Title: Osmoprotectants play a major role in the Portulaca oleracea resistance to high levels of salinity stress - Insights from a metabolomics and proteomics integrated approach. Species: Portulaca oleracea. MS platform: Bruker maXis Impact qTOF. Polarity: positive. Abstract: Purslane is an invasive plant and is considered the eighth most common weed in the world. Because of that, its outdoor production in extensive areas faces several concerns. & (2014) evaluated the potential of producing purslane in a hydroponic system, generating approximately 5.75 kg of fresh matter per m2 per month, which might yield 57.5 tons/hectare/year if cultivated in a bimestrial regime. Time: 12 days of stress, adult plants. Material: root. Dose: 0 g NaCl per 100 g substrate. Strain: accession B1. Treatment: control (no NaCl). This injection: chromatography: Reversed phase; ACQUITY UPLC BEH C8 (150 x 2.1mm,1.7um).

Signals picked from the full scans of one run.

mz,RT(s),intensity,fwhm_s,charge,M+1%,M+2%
91.0,46,2.6e4,4,-,-,-
165.1,46,2.3e4,4,1,17,16
110.0,46,1.9e4,4,1,15,14
89.0,46,1.5e4,4,-,-,-
141.0,46,1.3e4,3,-,-,-
82.5,46,1.1e4,4,-,-,-
99.0,46,1.0e4,3,-,-,-
117.0,46,9.5e3,4,-,-,-
241.0,46,8.7e3,3,-,-,-
91.5,46,6.9e3,4,-,-,-
263.0,46,6.7e3,3,1,22,-
89.5,46,6.1e3,4,-,-,-
100.0,46,5.1e3,4,-,-,-
98.0,46,4.3e3,3,-,-,-
81.0,46,3.3e3,4,-,-,-
272.0,46,2.6e3,3,-,-,-
86.5,46,2.5e3,4,-,-,-
158.0,46,6.6e3,4,-,-,-
109.1,46,3.8e3,4,-,-,-
177.0,47,2.5e3,5,-,-,-
160.0,48,3.0e3,3,-,-,-
142.0,48,5.3e3,4,-,-,-
320.9,49,3.8e3,2,-,-,-
358.8,50,3.3e3,2,-,-,-
206.9,50,1.1e4,3,-,-,-
526.8,50,6.6e3,2,-,-,-
426.8,50,4.7e3,2,-,-,-
510.8,50,4.5e3,3,-,-,-
374.8,50,2.7e3,2,-,-,-
290.8,51,3.1e4,3,1,5,29
274.9,51,1.7e4,3,-,-,-
442.8,51,6.6e3,3,-,-,-
458.8,51,5.2e3,2,-,-,-
276.9,51,3.9e3,3,-,-,-
208.9,51,3.3e3,2,-,-,-
124.9,51,3.2e3,2,-,-,-
528.8,51,3.1e3,2,-,-,-
156.0,51,3.0e3,5,-,-,-
444.8,51,2.9e3,2,-,-,-
544.7,51,2.5e3,2,-,-,-
122.9,51,1.6e4,3,-,-,-
542.7,51,3.9e3,2,-,-,-
179.0,53,3.5e3,6,-,-,-
219.0,55,4.4e3,2,-,-,-
203.1,55,4.5e3,2,-,-,-
381.1,55,2.9e3,2,-,-,-
84.1,55,3.2e3,16,-,-,-
181.1,56,5.8e3,3,-,-,-
134.0,56,3.2e3,3,-,-,-
104.1,56,3.8e4,3,1,7,6
279.0,56,3.9e3,3,-,-,-
184.1,56,3.5e3,3,-,-,-
335.1,57,7.2e3,3,-,-,-
147.1,57,5.0e3,3,-,-,-
416.9,57,2.8e3,3,-,-,-
130.0,57,1.2e4,4,-,-,-
197.0,57,3.3e3,2,-,-,-
99.0,58,4.7e4,4,-,-,-
305.1,58,3.4e3,4,-,-,-
258.1,59,4.4e3,3,-,-,-
261.0,59,3.2e3,5,-,-,-
141.1,59,2.7e3,3,-,-,-
148.1,59,5.9e3,3,-,-,-
163.1,61,5.6e3,6,-,-,-
195.1,61,4.1e3,4,-,-,-
220.0,61,3.2e3,4,-,-,-
198.1,62,6.5e3,5,-,-,-
145.0,62,4.7e3,5,-,-,-
127.0,62,2.9e3,4,-,-,-
224.1,62,6.6e3,21,-,-,-
180.1,62,2.5e3,4,-,-,-
152.1,66,3.1e3,3,-,-,-
288.1,66,2.5e3,4,-,-,-
138.1,69,4.9e3,2,-,-,-
189.0,70,4.3e3,7,-,-,-
286.1,70,2.7e3,2,-,-,-
251.1,70,3.0e3,3,-,-,-
93.1,71,3.2e3,3,-,-,-
255.1,71,2.5e3,2,-,-,-
396.0,71,4.0e3,14,-,-,-
381.1,72,2.6e3,9,-,-,-
180.1,72,4.9e3,6,-,-,-
738.2,72,4.3e3,13,-,-,-
307.1,72,3.7e3,3,-,-,-
163.1,72,5.6e4,3,1,8,-
145.0,72,3.9e4,3,1,8,-
360.1,72,3.8e4,6,-,-,-
325.1,72,3.1e4,3,1,16,-
127.0,72,2.5e4,3,1,8,-
289.1,72,1.0e4,3,1,18,-
85.0,72,9.4e3,3,-,-,-
343.1,72,6.1e3,4,-,-,-
198.1,72,3.6e3,6,-,-,-
109.0,72,2.9e3,3,-,-,-
685.2,72,2.8e3,3,-,-,-
271.1,72,2.5e3,2,-,-,-
702.3,73,1.4e4,4,1,33,11
97.0,73,7.4e3,3,-,-,-
259.1,73,4.9e3,6,-,-,-
365.1,73,5.7e3,16,-,-,-
